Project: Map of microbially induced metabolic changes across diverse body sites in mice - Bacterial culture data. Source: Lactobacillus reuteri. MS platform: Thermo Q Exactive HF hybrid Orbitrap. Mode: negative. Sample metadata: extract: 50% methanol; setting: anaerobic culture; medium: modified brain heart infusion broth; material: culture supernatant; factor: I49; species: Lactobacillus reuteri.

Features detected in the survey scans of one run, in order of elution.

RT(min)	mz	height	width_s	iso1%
2.07	328.808	2.4e4	19	-
2.07	313.835	2.2e4	18	10
2.07	190.928	1.5e4	20	-
2.07	209.066	1.5e4	16	-
2.07	235.819	1.5e4	24	-
2.07	202.907	1.2e4	13	-
2.07	198.863	1.1e4	61	-
2.07	310.840	1.1e4	15	-
2.09	200.858	1.1e5	63	-
2.09	226.119	6.9e4	27	14
2.09	100.926	1.8e4	26	-
2.11	173.925	2.1e4	19	-
2.11	146.938	1.1e4	23	-
2.14	117.055	4.0e4	7	-
2.14	212.055	2.9e4	8	9
2.15	227.103	3.8e4	14	-
2.16	192.066	3.7e4	9	-
2.19	115.943	1.8e4	20	-
2.19	100.926	1.1e4	5	-
2.20	201.957	2.7e4	17	-
2.20	146.927	1.8e4	8	-
2.21	190.050	2.6e4	9	11
2.23	105.960	9.5e4	82	-
2.23	117.919	7.7e4	41	-
2.23	187.021	6.1e4	19	6
2.23	361.160	2.5e4	16	-
2.24	83.025	5.7e4	17	-
2.24	101.024	3.7e4	14	-
2.24	239.076	3.2e4	10	9
2.24	261.058	2.9e4	11	11
2.24	204.050	2.0e4	17	-
2.24	357.165	1.4e4	20	-
2.24	219.959	1.2e4	14	-
2.25	100.914	1.9e4	20	-
2.25	115.897	1.7e4	15	-
2.26	119.058	1.7e4	8	-
2.26	119.010	1.7e4	13	-
2.26	186.933	1.2e4	16	-
2.29	121.039	2.2e4	14	-
2.29	367.110	1.7e4	16	-
2.29	119.011	1.4e4	11	-
2.29	275.102	1.2e4	18	-
2.30	489.194	1.5e4	14	28
2.30	452.213	1.4e4	13	26
2.31	119.059	1.7e4	12	-
2.31	473.163	1.5e4	12	-
2.34	451.181	7.3e4	11	20
2.34	467.212	6.8e4	13	24
2.34	345.129	3.8e4	14	-
2.34	226.084	1.6e4	15	-
2.34	171.040	1.3e4	17	-
2.34	341.043	1.1e4	14	16
2.35	293.074	3.7e4	18	-
2.35	325.012	2.8e4	14	13
2.35	100.926	1.5e4	8	-
2.35	181.097	1.3e4	15	-
2.35	261.063	1.2e4	17	-
2.36	259.074	2.4e4	16	14
2.36	483.244	1.9e4	15	-
2.36	326.134	1.9e4	20	15
2.36	141.019	1.8e4	11	-
2.36	332.085	1.4e4	20	-
2.36	309.105	1.4e4	27	-
2.38	310.103	1.5e4	14	-
2.38	146.927	1.5e4	6	-
2.48	68.014	7.8e4	70	-
2.48	213.993	2.3e4	20	-
2.48	85.066	1.8e4	14	-
2.49	100.926	2.0e4	7	-
2.50	343.149	5.7e4	17	16
2.50	328.060	1.6e4	17	20
2.52	132.074	9.0e4	32	-
2.52	118.004	1.6e4	77	-
2.54	108.935	1.6e4	46	-
2.55	199.058	1.5e4	20	-
2.55	84.990	1.3e4	16	-
2.57	206.081	7.5e4	12	11
2.57	230.995	2.2e4	27	-
2.60	202.108	7.6e4	14	-
2.62	139.944	4.1e4	29	-
2.62	85.066	1.8e4	13	-
2.62	89.008	1.5e4	4	-
2.62	89.039	1.4e4	7	-
2.62	264.980	1.2e4	17	-
2.63	192.066	9.0e4	19	11
2.63	286.014	4.3e4	14	13
2.64	88.040	1.0e5	14	-
2.64	319.998	2.6e4	14	-
2.66	83.025	6.8e4	20	-
2.66	89.008	2.6e4	5	-
2.68	103.040	9.2e4	32	-
2.68	228.106	3.8e4	19	-
2.69	100.914	1.5e4	20	-
2.71	89.040	5.0e4	3	-
2.72	89.008	6.3e4	4	-
2.72	155.951	1.3e4	7	-
2.73	89.040	3.5e4	5	-
2.74	89.040	6.4e4	2	-
2.74	100.926	2.5e4	24	-
2.76	147.044	3.6e4	19	-
2.76	100.914	1.6e4	2	-
2.76	89.019	1.5e4	4	-
2.76	89.031	1.2e4	9	-
2.76	112.040	1.1e4	10	-
2.77	89.008	9.2e4	7	-
2.77	89.040	6.3e4	2	-
2.77	190.017	3.2e4	12	-
2.77	89.029	1.2e4	4	-
2.78	89.018	1.4e4	5	-
2.78	89.017	1.2e4	3	-
2.79	89.008	5.3e4	3	-
2.79	229.118	1.3e4	19	-
2.80	89.040	8.5e4	3	-
2.82	89.018	1.5e4	9	-
2.83	161.045	2.5e4	19	9
2.84	89.008	9.1e4	4	-
2.84	83.025	8.6e4	10	-
2.84	89.040	8.2e4	4	-
2.84	216.087	2.6e4	13	-
2.84	89.017	1.3e4	8	-
2.86	89.040	1.0e5	2	-
2.86	117.019	8.4e4	19	-
2.86	89.009	4.6e4	3	-
2.88	89.029	1.4e4	7	-
2.89	89.008	1.0e5	8	-
2.89	197.056	8.9e4	17	-
2.89	89.040	5.6e4	4	-
2.89	198.022	3.5e4	9	-
2.89	89.029	2.2e4	9	-
2.90	89.040	8.0e4	4	-
2.90	157.871	1.2e4	13	-
2.91	176.038	8.5e4	13	-
2.91	155.873	2.5e4	23	-
2.91	89.028	1.8e4	13	-
2.92	244.027	2.3e4	12	9
2.92	89.030	2.2e4	9	-
2.92	89.031	2.1e4	14	-
2.92	186.954	1.9e4	17	-
2.92	313.048	1.7e4	11	-
2.92	247.808	1.4e4	23	-
2.92	184.043	1.4e4	12	-
2.94	89.018	1.7e4	5	-
2.95	116.035	4.1e4	17	-
2.96	89.040	9.3e4	4	4
2.97	83.025	9.1e4	11	-
2.97	89.040	8.6e4	3	4
2.97	89.018	2.4e4	3	-
2.97	100.914	1.6e4	11	-
2.97	89.017	1.6e4	4	-
2.98	188.055	6.2e4	21	6
3.01	89.040	1.0e5	2	-
3.01	89.008	1.0e5	9	-
3.01	89.017	2.0e4	5	-
3.02	57.975	1.3e4	55	-
3.03	89.040	1.1e5	4	-
3.03	89.009	9.0e4	4	-
3.04	89.040	1.0e5	4	-
3.04	182.045	1.5e4	19	-
3.06	89.009	5.3e4	4	-
3.06	89.018	1.7e4	6	-
3.06	89.017	1.4e4	4	-
3.07	91.003	8.5e4	5	-
3.09	89.040	1.1e5	3	-
3.09	89.018	2.6e4	4	-
3.09	89.017	1.5e4	4	-
3.12	83.025	9.2e4	5	-
3.13	85.999	1.7e4	29	-
3.13	89.031	1.6e4	7	-
3.14	89.017	1.5e4	5	-
3.16	244.075	2.2e4	22	-
3.17	89.009	8.1e4	3	9
3.17	138.019	2.7e4	8	-
3.17	106.041	1.3e4	51	-
3.19	89.029	3.0e4	13	-
3.19	183.113	1.2e4	8	-
3.19	88.800	1.2e4	5	-
3.20	100.925	2.7e4	3	-
3.20	186.954	2.1e4	13	-
3.20	160.061	2.0e4	14	-
3.20	147.029	1.7e4	7	-
3.21	89.017	3.2e4	4	-
3.21	339.116	2.8e4	7	-
3.21	89.029	2.6e4	9	-
3.21	119.050	1.6e4	8	-
3.22	217.011	6.6e4	28	-
3.22	312.119	4.3e4	7	19
3.22	334.100	2.9e4	7	19
3.22	277.068	2.1e4	8	-
3.22	182.027	1.9e4	5	-
3.22	100.952	1.6e4	5	-
3.22	243.084	1.5e4	7	-
3.22	249.084	1.1e4	5	-
3.22	168.006	1.1e4	7	-
3.23	169.025	4.4e4	6	-
3.23	147.044	3.9e4	8	9
3.23	188.092	3.6e4	8	-
3.23	196.022	3.5e4	9	-
3.23	172.985	3.0e4	9	-
3.23	190.949	2.3e4	4	-
3.23	234.975	2.1e4	3	-
3.23	191.006	1.8e4	5	-
3.23	295.090	1.7e4	8	-
3.23	250.071	1.4e4	7	-
3.23	192.944	1.3e4	3	-
3.23	144.990	1.3e4	6	-
3.23	69.009	1.2e4	9	-
3.23	137.024	1.2e4	14	-
3.24	87.008	7.7e4	36	-
3.24	124.001	5.4e4	5	-
3.24	111.019	3.9e4	6	-
3.24	84.990	3.8e4	5	-
3.24	136.051	1.7e4	8	-
3.24	181.939	1.5e4	10	-
3.24	233.042	1.4e4	5	-
3.25	110.035	4.8e4	7	-
3.25	184.934	3.1e4	19	-
3.25	144.066	1.5e4	46	-
3.25	269.024	1.4e4	7	-
3.25	191.019	1.3e4	6	-
3.26	218.102	8.3e4	43	-
3.26	139.944	6.4e4	26	-
3.26	214.107	5.3e4	6	13
3.26	400.887	2.2e4	5	26
3.26	251.920	2.1e4	13	-
3.26	280.079	1.7e4	7	-
3.26	411.879	1.5e4	20	-
3.26	88.800	1.5e4	6	-
3.26	89.249	1.4e4	9	-
3.26	372.834	1.3e4	8	-
3.26	227.936	1.1e4	43	-
3.27	142.928	1.1e5	17	-
3.27	189.949	8.9e4	17	12
3.27	68.014	7.9e4	25	-
3.27	201.858	6.4e4	9	-
3.27	356.861	5.8e4	9	19
3.27	146.921	5.6e4	20	-
3.27	312.835	5.5e4	14	25
3.27	244.847	5.5e4	10	-
3.27	256.936	4.8e4	21	-
3.27	236.816	4.4e4	5	-
3.27	186.954	4.3e4	9	-
3.27	297.732	3.5e4	5	-
3.27	194.905	3.1e4	16	-
3.27	235.819	3.0e4	8	-
3.27	198.863	2.6e4	9	-
3.27	295.735	2.5e4	6	-
3.27	128.928	2.0e4	7	-
3.27	351.786	1.9e4	10	-
3.27	288.873	1.9e4	5	-
3.27	343.892	1.8e4	13	-
3.27	115.943	1.6e4	9	-
3.27	202.856	1.3e4	9	-
3.27	231.047	1.2e4	8	-
3.28	117.919	6.1e4	6	-
3.28	89.019	3.0e4	10	-
3.28	182.988	1.8e4	5	-
3.28	299.729	1.5e4	6	-
3.28	232.824	1.4e4	8	-
3.28	120.038	1.2e4	9	-
3.28	245.847	1.1e4	6	-
3.29	298.941	1.0e5	30	-
3.29	187.021	2.0e4	29	-
3.29	170.938	1.1e4	14	-
3.31	230.102	2.6e4	8	-
3.31	152.961	2.0e4	57	-
3.31	316.121	1.2e4	9	-
3.31	199.850	1.1e4	16	-
3.32	349.789	1.8e4	12	-
3.34	100.914	3.8e4	12	-
3.34	451.181	1.2e4	8	-
3.35	89.008	8.6e4	3	-
3.35	83.025	6.9e4	28	-
3.35	89.018	3.2e4	3	-
3.35	250.107	2.1e4	11	-
3.35	261.063	2.0e4	10	-
3.35	293.074	1.5e4	12	-
3.35	145.959	1.3e4	14	-
3.35	229.118	1.2e4	10	-
3.36	204.050	4.4e4	8	-
3.36	89.020	3.6e4	10	-
3.36	337.100	2.4e4	11	-
3.36	310.103	2.2e4	11	-
3.36	309.108	2.1e4	11	-
3.36	167.082	1.3e4	8	-
3.36	136.862	1.1e4	6	-
3.37	167.055	4.2e4	9	-
3.37	89.017	3.5e4	3	-
3.37	89.019	3.5e4	3	-
3.37	323.084	2.8e4	9	-
3.37	353.134	2.8e4	10	-
3.37	243.043	1.6e4	6	-
3.37	318.069	1.5e4	7	-
3.37	491.249	1.2e4	10	-
3.37	332.085	1.1e4	10	-
3.38	195.811	3.8e4	40	-
3.38	186.954	3.3e4	3	-
3.38	263.102	1.8e4	10	-
3.38	325.139	1.6e4	8	-
3.38	226.032	1.4e4	6	-
3.38	437.166	1.2e4	8	-
3.39	89.017	2.9e4	3	-
3.39	279.058	1.5e4	10	-
3.39	240.977	1.2e4	54	-
3.40	100.915	3.2e4	13	-
3.40	88.794	1.3e4	6	-
3.41	100.952	3.6e4	8	-
3.41	89.006	2.0e4	5	-
3.41	89.255	1.2e4	9	-
3.41	115.944	1.1e4	7	-
3.42	89.008	9.5e4	3	-
3.42	89.009	5.8e4	5	-
3.42	232.931	4.8e4	70	-
3.42	320.085	1.2e4	9	-
3.43	89.040	6.1e4	3	-
3.43	89.018	3.6e4	3	-
3.43	100.926	2.9e4	3	-
3.43	90.028	2.2e4	20	-
3.43	250.071	2.1e4	10	-
3.43	89.006	1.8e4	7	-
3.45	89.028	2.1e4	9	-
3.45	325.100	1.4e4	9	-
3.45	115.897	1.3e4	14	-
3.46	109.999	2.9e4	6	-
3.46	89.019	2.4e4	5	-
3.46	89.031	2.4e4	9	-
3.46	209.066	1.8e4	15	-
3.46	253.092	1.1e4	11	-
3.47	121.981	2.6e4	5	-
3.47	93.009	1.3e4	5	-
3.48	89.031	2.6e4	23	-
3.49	243.097	6.6e4	7	-
3.49	329.134	6.2e4	11	16
3.49	89.040	3.8e4	3	-
3.49	193.815	3.2e4	41	-
3.49	158.045	2.0e4	5	-
3.50	258.097	8.4e4	7	13
3.50	226.829	7.1e4	7	-
3.50	224.802	6.0e4	9	-
3.50	266.063	4.3e4	6	-
3.50	212.055	3.3e4	9	-
3.50	100.914	3.1e4	7	-
3.50	157.025	2.7e4	7	-
3.50	186.954	2.5e4	17	-
3.50	89.030	2.2e4	5	-
3.50	287.745	2.1e4	5	-
3.50	226.801	1.7e4	8	-
3.50	231.966	1.6e4	26	-
3.50	330.165	1.5e4	9	-
3.50	216.087	1.4e4	8	-
3.50	351.079	1.2e4	5	-
3.51	318.736	5.7e4	7	-
3.51	380.712	1.6e4	8	-
3.51	289.742	1.6e4	10	-
3.51	144.045	1.5e4	11	-
3.51	226.799	1.5e4	6	-
3.51	182.118	1.4e4	7	-
3.52	89.028	3.1e4	10	-
3.53	89.019	2.5e4	4	-
3.53	89.017	2.0e4	4	-
3.54	142.928	6.4e4	19	-
3.54	240.134	6.1e4	9	11
3.54	247.808	4.0e4	8	-
3.54	160.061	4.0e4	7	-
3.54	249.807	2.3e4	6	-
3.54	274.118	1.4e4	11	-
3.55	213.888	2.0e4	40	-
3.55	89.006	1.6e4	18	-
3.57	89.040	4.7e4	2	-
3.57	96.960	4.4e4	11	-
3.57	98.949	3.4e4	7	-
3.57	59.996	3.2e4	5	-
3.57	89.030	3.0e4	7	-
3.57	89.018	2.4e4	3	-
3.57	89.043	1.2e4	3	-
3.57	276.110	1.1e4	11	-
3.59	89.009	8.9e4	5	-
3.59	89.008	4.2e4	5	-
3.59	124.954	3.4e4	5	-
3.59	346.103	1.5e4	8	-
3.60	100.914	1.5e4	6	-
3.61	117.928	6.7e4	18	-
3.61	129.019	5.9e4	6	-
3.61	362.134	1.6e4	9	-
3.61	441.149	1.2e4	7	-
3.62	229.951	8.0e4	77	-
3.62	220.064	3.7e4	7	-
3.62	272.103	2.5e4	11	-
3.62	238.020	2.3e4	5	-
3.62	199.977	2.0e4	43	-
3.62	318.108	1.8e4	11	-
3.62	243.080	1.6e4	9	-
3.62	227.959	1.2e4	5	-
3.63	222.810	1.6e4	7	-
3.63	168.029	1.2e4	5	-
3.64	173.045	1.5e4	8	-
3.64	285.105	1.1e4	8	-
3.65	155.951	7.1e4	41	-
3.65	102.019	5.3e4	18	-
3.65	135.894	4.6e4	45	-
3.65	100.926	4.3e4	16	-
